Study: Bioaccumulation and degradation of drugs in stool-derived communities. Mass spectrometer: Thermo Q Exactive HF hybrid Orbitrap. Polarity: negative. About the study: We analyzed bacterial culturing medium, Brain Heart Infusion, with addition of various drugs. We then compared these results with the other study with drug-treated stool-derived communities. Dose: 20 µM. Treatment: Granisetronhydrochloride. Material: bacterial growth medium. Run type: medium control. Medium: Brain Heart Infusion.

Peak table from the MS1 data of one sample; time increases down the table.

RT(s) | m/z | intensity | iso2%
49 | 171.029 | 2.7e5 | -
49 | 427.224 | 2.3e5 | -
49 | 272.114 | 1.9e5 | -
49 | 179.034 | 1.7e5 | -
49 | 187.061 | 1.5e5 | -
49 | 311.125 | 1.5e5 | -
49 | 480.172 | 1.1e6 | -
49 | 243.135 | 9.8e5 | -
49 | 151.006 | 8.7e5 | -
49 | 112.016 | 6.4e5 | -
49 | 102.019 | 3.9e5 | -
49 | 424.225 | 2.8e5 | -
49 | 410.210 | 2.5e5 | -
49 | 290.107 | 2.2e5 | -
49 | 228.087 | 2.1e5 | -
49 | 72.775 | 1.9e5 | -
49 | 246.044 | 1.8e5 | -
49 | 241.041 | 1.5e5 | -
49 | 172.991 | 1.5e5 | -
49 | 154.087 | 1.5e5 | -
49 | 112.020 | 1.4e5 | -
49 | 192.023 | 1.3e5 | -
49 | 213.088 | 1.3e5 | -
50 | 257.067 | 4.4e5 | -
50 | 425.209 | 4.3e5 | -
50 | 173.062 | 3.8e5 | -
50 | 256.950 | 3.3e5 | -
50 | 247.109 | 2.9e5 | -
50 | 215.054 | 2.3e5 | -
50 | 217.091 | 2.0e5 | -
50 | 218.997 | 1.8e5 | -
50 | 282.019 | 1.8e5 | -
50 | 304.048 | 1.7e5 | -
50 | 315.922 | 1.6e5 | -
50 | 72.774 | 1.5e5 | -
50 | 117.928 | 1.4e5 | -
50 | 335.127 | 1.3e5 | -
50 | 229.119 | 1.4e6 | -
50 | 342.204 | 1.3e6 | -
50 | 283.130 | 9.3e5 | -
50 | 231.077 | 8.6e5 | -
50 | 254.067 | 6.9e5 | -
50 | 425.173 | 6.5e5 | -
50 | 389.052 | 6.3e5 | -
50 | 117.055 | 4.8e5 | -
50 | 200.056 | 3.6e5 | -
50 | 288.109 | 3.6e5 | -
50 | 148.043 | 2.9e5 | -
50 | 246.991 | 2.4e5 | -
50 | 444.157 | 2.3e5 | -
50 | 226.018 | 2.3e5 | -
50 | 149.024 | 2.2e5 | -
50 | 168.066 | 2.2e5 | -
50 | 277.185 | 2.1e5 | -
50 | 456.194 | 2.1e5 | -
50 | 487.144 | 1.9e5 | -
50 | 321.110 | 1.8e5 | -
50 | 289.012 | 1.8e5 | -
50 | 297.109 | 1.7e5 | -
50 | 467.081 | 1.6e5 | -
50 | 156.996 | 1.5e5 | -
50 | 446.292 | 1.5e5 | -
50 | 263.035 | 1.5e5 | -
50 | 412.083 | 1.4e5 | -
51 | 332.059 | 7.1e5 | -
51 | 194.996 | 6.8e5 | -
51 | 211.008 | 3.9e5 | -
51 | 303.099 | 2.8e5 | -
51 | 217.065 | 2.0e5 | -
51 | 321.146 | 1.5e5 | -
51 | 286.177 | 1.5e5 | -
51 | 361.096 | 1.4e5 | -
51 | 278.109 | 1.3e5 | -
51 | 277.060 | 7.8e5 | -
51 | 253.083 | 4.5e5 | -
51 | 215.067 | 3.4e5 | -
51 | 182.028 | 3.3e5 | -
51 | 334.056 | 2.6e5 | -
51 | 173.926 | 2.0e5 | -
51 | 359.078 | 1.4e5 | -
51 | 325.119 | 1.2e6 | -
51 | 129.019 | 4.1e5 | -
51 | 262.097 | 3.2e5 | -
51 | 601.159 | 2.2e5 | -
51 | 237.088 | 2.2e5 | -
51 | 199.072 | 2.0e5 | -
51 | 89.004 | 1.9e5 | -
51 | 119.036 | 1.6e5 | -
51 | 105.017 | 1.5e5 | -
52 | 114.019 | 6.9e5 | -
52 | 239.997 | 2.0e5 | -
52 | 453.272 | 1.4e5 | -
52 | 134.046 | 8.7e5 | -
52 | 296.082 | 4.3e5 | -
52 | 304.079 | 3.2e5 | -
52 | 75.008 | 3.0e5 | -
52 | 143.045 | 2.6e5 | -
52 | 135.010 | 1.9e5 | -
53 | 241.083 | 1.4e6 | 27
53 | 272.104 | 1.1e6 | -
53 | 272.125 | 8.1e5 | -
53 | 143.034 | 6.6e5 | -
53 | 538.210 | 6.3e5 | -
53 | 182.045 | 6.0e5 | -
53 | 127.039 | 3.1e5 | -
53 | 567.247 | 1.9e5 | -
53 | 169.014 | 1.7e5 | -
53 | 432.181 | 1.5e5 | -
53 | 537.166 | 1.4e5 | -
53 | 136.991 | 1.6e6 | -
53 | 260.104 | 1.2e6 | -
53 | 468.247 | 1.2e6 | -
53 | 341.044 | 9.0e5 | -
53 | 355.076 | 3.5e5 | -
53 | 325.045 | 2.0e5 | -
53 | 258.008 | 1.8e5 | -
53 | 279.093 | 1.5e5 | -
54 | 169.061 | 9.9e5 | -
54 | 318.110 | 9.5e5 | -
54 | 142.050 | 4.1e5 | -
54 | 306.110 | 1.7e5 | -
54 | 242.093 | 1.4e5 | -
54 | 285.146 | 1.3e5 | -
54 | 309.109 | 1.2e6 | -
54 | 286.141 | 7.7e5 | -
54 | 483.212 | 7.6e5 | -
54 | 80.964 | 3.9e5 | -
54 | 301.083 | 2.9e5 | -
54 | 169.098 | 2.3e5 | -
54 | 89.038 | 1.4e6 | -
54 | 275.104 | 1.2e6 | -
54 | 482.262 | 9.6e5 | -
54 | 219.077 | 6.9e5 | -
54 | 60.279 | 5.6e5 | -
54 | 60.280 | 5.6e5 | -
54 | 197.129 | 5.5e5 | -
54 | 171.946 | 3.7e5 | -
54 | 279.057 | 3.2e5 | -
54 | 181.098 | 2.9e5 | -
54 | 517.231 | 2.8e5 | -
54 | 79.956 | 2.8e5 | -
54 | 204.088 | 2.7e5 | -
54 | 206.013 | 2.3e5 | -
54 | 477.246 | 2.2e5 | -
54 | 299.079 | 1.8e5 | -
54 | 386.194 | 1.4e5 | -
55 | 505.230 | 9.3e5 | -
55 | 186.040 | 8.8e5 | -
55 | 287.125 | 5.9e5 | -
55 | 263.104 | 5.6e5 | -
55 | 277.096 | 5.0e5 | -
55 | 514.231 | 4.9e5 | -
55 | 242.117 | 4.6e5 | -
55 | 271.096 | 4.4e5 | -
55 | 386.115 | 4.1e5 | -
55 | 386.157 | 3.5e5 | -
55 | 207.008 | 2.1e5 | -
55 | 181.995 | 1.9e5 | -
55 | 99.044 | 1.7e5 | -
55 | 417.199 | 1.5e5 | -
55 | 391.184 | 1.3e5 | -
55 | 181.050 | 1.2e6 | -
55 | 190.076 | 5.3e5 | -
55 | 362.136 | 5.2e5 | -
55 | 385.071 | 4.8e5 | -
55 | 269.114 | 3.2e5 | -
55 | 502.231 | 2.7e5 | -
55 | 248.078 | 2.6e5 | -
55 | 596.331 | 2.0e5 | -
55 | 242.049 | 1.8e5 | -
55 | 355.020 | 1.6e5 | -
56 | 331.151 | 1.4e6 | -
56 | 61.987 | 1.2e6 | -
56 | 89.260 | 6.6e5 | -
56 | 88.788 | 6.4e5 | -
56 | 198.023 | 3.3e5 | -
56 | 122.975 | 2.9e5 | -
56 | 161.026 | 2.6e5 | -
56 | 115.020 | 1.6e6 | -
56 | 198.077 | 1.5e6 | -
56 | 202.072 | 9.2e5 | -
56 | 80.964 | 4.5e5 | -
56 | 128.071 | 4.5e5 | -
56 | 140.035 | 4.4e5 | -
56 | 138.986 | 2.8e5 | -
56 | 239.015 | 2.7e5 | -
56 | 226.109 | 2.3e5 | -
56 | 149.027 | 1.4e5 | -
56 | 186.045 | 1.5e6 | -
56 | 353.135 | 1.2e6 | -
56 | 232.975 | 1.1e6 | -
56 | 201.038 | 9.7e5 | -
56 | 156.030 | 8.3e5 | -
56 | 144.991 | 8.2e5 | -
56 | 460.231 | 7.0e5 | -
56 | 245.984 | 6.6e5 | -
56 | 244.968 | 5.9e5 | -
56 | 245.085 | 5.4e5 | -
56 | 135.026 | 5.3e5 | -
56 | 160.061 | 5.1e5 | -
56 | 99.925 | 4.9e5 | -
56 | 157.011 | 4.4e5 | -
56 | 71.013 | 3.9e5 | -
56 | 278.981 | 3.8e5 | -
56 | 114.024 | 3.6e5 | -
56 | 217.012 | 3.5e5 | -
56 | 363.141 | 3.3e5 | -
56 | 184.097 | 3.2e5 | -
56 | 138.019 | 3.1e5 | -
56 | 92.995 | 3.1e5 | -
56 | 144.959 | 2.9e5 | -
56 | 170.082 | 2.7e5 | -
56 | 133.050 | 2.5e5 | -
56 | 172.007 | 1.8e5 | -
56 | 181.017 | 1.7e5 | -
57 | 68.995 | 1.6e6 | -
57 | 316.121 | 1.2e6 | -
57 | 281.099 | 1.2e6 | -
57 | 254.080 | 1.2e6 | -
57 | 172.061 | 1.2e6 | -
57 | 330.167 | 1.1e6 | -
57 | 366.177 | 8.6e5 | -
57 | 332.096 | 8.5e5 | -
57 | 290.034 | 7.9e5 | -
57 | 308.135 | 7.1e5 | -
57 | 94.994 | 6.5e5 | -
57 | 316.151 | 5.3e5 | -
57 | 302.065 | 4.3e5 | -
57 | 247.099 | 4.0e5 | -
57 | 410.249 | 4.0e5 | -
57 | 223.020 | 3.6e5 | -
57 | 355.207 | 3.5e5 | -
57 | 79.956 | 3.4e5 | -
57 | 241.974 | 3.1e5 | -
57 | 159.007 | 2.8e5 | -
57 | 269.034 | 2.7e5 | -
57 | 129.038 | 2.4e5 | -
57 | 274.130 | 2.3e5 | -
57 | 260.970 | 1.2e6 | -
57 | 87.008 | 1.1e6 | -
57 | 392.204 | 1.1e6 | -
57 | 229.033 | 6.5e5 | -
57 | 159.029 | 6.1e5 | -
57 | 72.992 | 2.9e5 | -
57 | 155.951 | 2.2e5 | -
58 | 263.125 | 6.9e5 | -
58 | 341.088 | 4.7e5 | -
58 | 152.986 | 4.3e5 | -
58 | 381.129 | 3.3e5 | -
58 | 259.001 | 3.0e5 | -
58 | 276.112 | 4.1e5 | -
58 | 302.561 | 3.7e5 | -
58 | 191.014 | 2.5e5 | -
59 | 116.664 | 1.1e6 | -
59 | 117.375 | 1.1e6 | -
59 | 104.941 | 2.8e5 | -
59 | 98.024 | 8.5e5 | -
59 | 472.230 | 7.3e5 | -
59 | 235.046 | 7.1e5 | -
59 | 176.997 | 4.9e5 | -
59 | 260.023 | 3.0e5 | -
59 | 276.055 | 4.6e5 | -
59 | 390.180 | 4.4e5 | -
59 | 241.010 | 3.8e5 | -
59 | 265.093 | 3.6e5 | -
59 | 313.102 | 3.4e5 | -
59 | 292.123 | 3.1e5 | -
60 | 354.204 | 1.5e6 | -
60 | 257.947 | 7.2e5 | -
60 | 273.002 | 6.6e5 | -
60 | 287.958 | 3.7e5 | -
60 | 209.069 | 5.7e5 | -
60 | 350.139 | 3.9e5 | -
60 | 182.118 | 3.4e5 | -
61 | 347.194 | 8.3e5 | -
61 | 117.375 | 7.4e5 | -
61 | 206.915 | 3.1e5 | -
61 | 165.022 | 6.2e5 | -
61 | 236.089 | 4.7e5 | -
61 | 392.177 | 2.1e5 | -
61 | 216.944 | 1.3e6 | -
61 | 409.246 | 1.2e6 | -
61 | 220.065 | 6.7e5 | -
61 | 345.094 | 4.6e5 | -
61 | 446.214 | 4.2e5 | -
61 | 119.025 | 3.8e5 | -
61 | 269.034 | 3.1e5 | -
61 | 122.975 | 3.0e5 | -
61 | 223.020 | 2.9e5 | -
62 | 215.103 | 6.8e5 | -
62 | 152.035 | 6.7e5 | -
62 | 276.107 | 5.9e5 | -
62 | 271.963 | 5.4e5 | -
62 | 449.204 | 3.3e5 | -
62 | 128.996 | 3.3e5 | -
62 | 263.044 | 3.2e5 | -
62 | 185.006 | 3.1e5 | -
62 | 148.043 | 2.5e5 | -
62 | 226.995 | 2.2e5 | -
62 | 343.151 | 1.3e6 | -
62 | 231.012 | 8.8e5 | -
62 | 274.120 | 4.6e5 | -
62 | 227.067 | 3.2e5 | -
62 | 113.007 | 3.0e5 | -
62 | 103.039 | 2.9e5 | -
63 | 291.008 | 2.2e5 | -
63 | 137.035 | 1.9e5 | -
63 | 325.184 | 1.4e5 | -
63 | 144.029 | 8.3e5 | -
63 | 128.931 | 7.9e5 | -
63 | 329.191 | 5.4e5 | -
63 | 154.980 | 4.1e5 | -
63 | 96.959 | 2.7e5 | -
63 | 399.189 | 1.1e6 | -
63 | 273.073 | 5.8e5 | -
63 | 453.163 | 3.1e5 | -
63 | 397.034 | 2.5e5 | -
63 | 320.099 | 2.2e5 | -
63 | 233.155 | 2.1e5 | -
63 | 319.039 | 1.5e5 | -
64 | 425.241 | 1.2e6 | -
64 | 226.072 | 1.1e6 | -
64 | 501.200 | 5.8e5 | -
64 | 261.065 | 2.8e5 | -
64 | 321.018 | 1.9e5 | -
64 | 161.081 | 1.5e5 | -
64 | 255.135 | 1.5e5 | -
64 | 365.097 | 3.4e5 | -
64 | 153.066 | 2.8e5 | -
64 | 473.166 | 2.2e5 | -
64 | 131.071 | 1.4e5 | -
65 | 165.066 | 5.4e5 | -
65 | 470.172 | 5.3e5 | -
65 | 325.013 | 3.9e5 | -
65 | 293.076 | 3.6e5 | -
65 | 315.120 | 3.2e5 | -
65 | 566.283 | 2.2e5 | -
65 | 507.153 | 1.9e5 | -
65 | 243.045 | 1.8e5 | -
65 | 535.187 | 1.8e5 | -
65 | 369.037 | 1.8e5 | -
65 | 181.098 | 7.8e5 | -
65 | 193.995 | 2.4e5 | -
65 | 428.167 | 2.1e5 | -
65 | 134.053 | 1.9e5 | -
65 | 504.160 | 1.6e5 | -
65 | 244.076 | 1.6e6 | -
65 | 519.159 | 7.6e5 | -
65 | 226.085 | 5.7e5 | -
65 | 439.256 | 1.9e5 | -
65 | 232.931 | 1.7e5 | -
65 | 192.066 | 1.6e5 | -
65 | 125.035 | 1.3e5 | -
65 | 64.770 | 1.3e5 | -
66 | 148.062 | 8.3e5 | -
66 | 212.104 | 6.7e5 | -
66 | 472.188 | 2.0e5 | -
66 | 438.200 | 1.9e5 | -
66 | 272.162 | 1.5e5 | -
66 | 189.076 | 1.5e5 | -
66 | 161.026 | 1.3e5 | -
66 | 167.082 | 1.7e5 | -
66 | 105.018 | 1.4e5 | -
66 | 200.092 | 1.4e5 | -
67 | 487.187 | 1.3e6 | -
67 | 295.052 | 2.4e5 | -
67 | 475.182 | 2.1e5 | -
67 | 424.150 | 1.8e5 | -
67 | 126.055 | 1.7e5 | -
67 | 509.169 | 1.5e5 | -
67 | 455.215 | 1.4e6 | -
67 | 202.108 | 7.8e5 | -
67 | 101.024 | 7.0e5 | -
67 | 179.038 | 4.0e5 | -
67 | 228.100 | 2.8e5 | -
67 | 256.119 | 1.9e5 | -
67 | 317.135 | 1.8e5 | -
67 | 262.075 | 1.3e5 | -
68 | 147.029 | 1.5e6 | -
68 | 103.003 | 1.3e6 | -
68 | 196.072 | 3.0e5 | -
68 | 186.077 | 2.6e5 | -
68 | 263.080 | 2.2e5 | -
68 | 155.082 | 1.4e5 | -
68 | 283.130 | 2.8e5 | -
68 | 327.029 | 2.6e5 | -
68 | 296.125 | 1.9e5 | -
68 | 169.061 | 1.7e5 | -
68 | 440.168 | 1.6e5 | -
68 | 500.216 | 1.6e5 | -
68 | 174.077 | 1.4e6 | -
68 | 316.065 | 2.9e5 | -
68 | 238.049 | 2.3e5 | -
68 | 477.197 | 1.4e5 | -
68 | 305.216 | 1.4e5 | -
69 | 230.067 | 4.7e5 | -
69 | 201.051 | 1.9e5 | -
69 | 568.299 | 1.6e5 | -
69 | 168.066 | 1.3e6 | -
69 | 175.061 | 6.2e5 | -
